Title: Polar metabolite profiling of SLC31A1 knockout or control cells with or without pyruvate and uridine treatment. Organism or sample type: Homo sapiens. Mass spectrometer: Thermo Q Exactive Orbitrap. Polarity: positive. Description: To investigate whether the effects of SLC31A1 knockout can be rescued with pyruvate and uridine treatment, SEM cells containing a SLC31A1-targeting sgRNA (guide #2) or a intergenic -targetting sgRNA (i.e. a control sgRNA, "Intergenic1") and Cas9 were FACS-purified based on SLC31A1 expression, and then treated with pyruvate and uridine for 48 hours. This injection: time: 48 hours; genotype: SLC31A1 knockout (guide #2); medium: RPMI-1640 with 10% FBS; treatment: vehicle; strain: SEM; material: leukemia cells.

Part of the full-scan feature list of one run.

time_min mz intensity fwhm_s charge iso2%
8.74 523.047 2.1e5 9 - -
8.74 307.065 2.1e5 16 - -
8.74 458.085 1.5e5 24 - -
8.74 552.102 1.4e5 12 - -
8.74 246.061 1.2e5 34 - -
8.74 351.072 1.1e5 7 - -
8.74 431.078 1.1e5 59 - -
8.74 318.092 1.0e5 15 - -
8.74 158.081 9.3e4 66 - -
8.74 211.071 8.8e4 16 - -
8.74 414.059 7.9e4 13 - -
8.74 214.032 6.3e4 19 - -
8.76 275.076 3.5e5 37 - -
8.76 148.004 3.3e5 16 - -
8.76 232.043 3.2e5 25 - -
8.76 501.066 2.9e5 7 - -
8.76 218.066 2.8e5 19 - -
8.76 260.076 2.8e5 18 - -
8.76 143.049 2.3e5 16 - -
8.76 314.108 1.9e5 22 - -
8.76 376.050 1.9e5 9 - -
8.76 304.066 1.8e5 38 - -
8.76 284.097 1.8e5 21 - -
8.76 447.112 1.5e5 43 - -
8.76 146.045 1.4e5 38 - -
8.76 436.107 1.3e5 67 - -
8.76 438.094 1.3e5 21 - -
8.76 424.108 1.2e5 41 - -
8.76 562.104 1.1e5 10 - -
8.76 379.133 1.0e5 43 - -
8.76 378.102 9.1e4 89 - -
8.76 127.020 8.7e4 13 - -
8.76 155.034 7.5e4 18 - -
8.76 423.124 7.5e4 13 - -
8.76 305.086 6.6e4 7 - -
8.76 269.106 6.2e4 36 - -
8.79 351.009 4.0e5 13 - -
8.79 199.021 3.4e5 22 - -
8.79 324.091 3.4e5 41 - -
8.79 296.097 3.2e5 85 - -
8.79 289.054 1.9e5 36 - -
8.79 127.021 1.8e5 10 - -
8.79 398.128 1.7e5 100 - -
8.79 270.054 1.6e5 34 - -
8.79 108.011 1.5e5 10 - -
8.79 253.032 1.4e5 9 - -
8.79 626.076 1.3e5 9 - -
8.79 176.055 1.3e5 22 - -
8.79 303.069 1.1e5 50 - -
8.79 370.096 1.1e5 9 - -
8.79 273.019 1.1e5 9 - -
8.79 405.208 1.0e5 15 - -
8.79 366.101 1.0e5 25 - -
8.79 456.070 8.4e4 27 - -
8.79 318.080 8.1e4 16 - -
8.79 140.034 8.0e4 9 - -
8.79 158.045 7.9e4 15 - -
8.81 168.011 3.6e5 16 - -
8.81 374.129 3.4e5 13 - -
8.81 237.006 2.5e5 13 - -
8.81 306.081 2.2e5 24 - -
8.81 156.029 2.1e5 21 - -
8.81 400.143 2.0e5 22 - -
8.81 255.017 2.0e5 18 - -
8.81 267.119 1.9e5 37 - -
8.81 273.072 1.8e5 30 - -
8.81 611.081 1.6e5 15 - -
8.81 98.984 1.5e5 19 - -
8.81 208.045 1.5e5 24 - -
8.81 128.034 1.5e5 41 - -
8.81 205.082 1.2e5 10 - -
8.81 113.023 1.2e5 25 - -
8.81 159.029 1.1e5 18 - -
8.81 736.097 1.1e5 12 - -
8.81 485.074 1.1e5 27 - -
8.81 237.108 9.2e4 13 - -
8.81 310.039 9.2e4 13 - -
8.81 320.108 9.1e4 21 - -
8.81 323.060 8.8e4 18 - -
8.81 173.044 8.1e4 18 - -
8.83 206.066 3.4e5 12 - -
8.83 95.013 3.1e5 18 - -
8.83 399.011 2.7e5 25 - -
8.83 380.117 2.0e5 46 - -
8.83 208.082 2.0e5 34 - -
8.83 276.998 1.5e5 19 - -
8.83 258.054 1.4e5 37 - -
8.83 170.045 1.1e5 36 - -
8.83 391.017 1.0e5 27 - -
8.83 209.044 9.4e4 41 - -
8.83 598.098 9.3e4 7 - -
8.83 491.101 9.0e4 36 - -
8.83 344.096 8.0e4 31 - -
8.83 316.058 7.6e4 9 - -
8.86 72.081 3.5e5 7 - -
8.86 426.123 1.9e5 59 - -
8.86 387.102 9.2e4 15 - -
8.88 486.071 3.1e5 19 - -
8.88 144.982 3.1e5 52 - -
8.88 288.069 2.7e5 16 - -
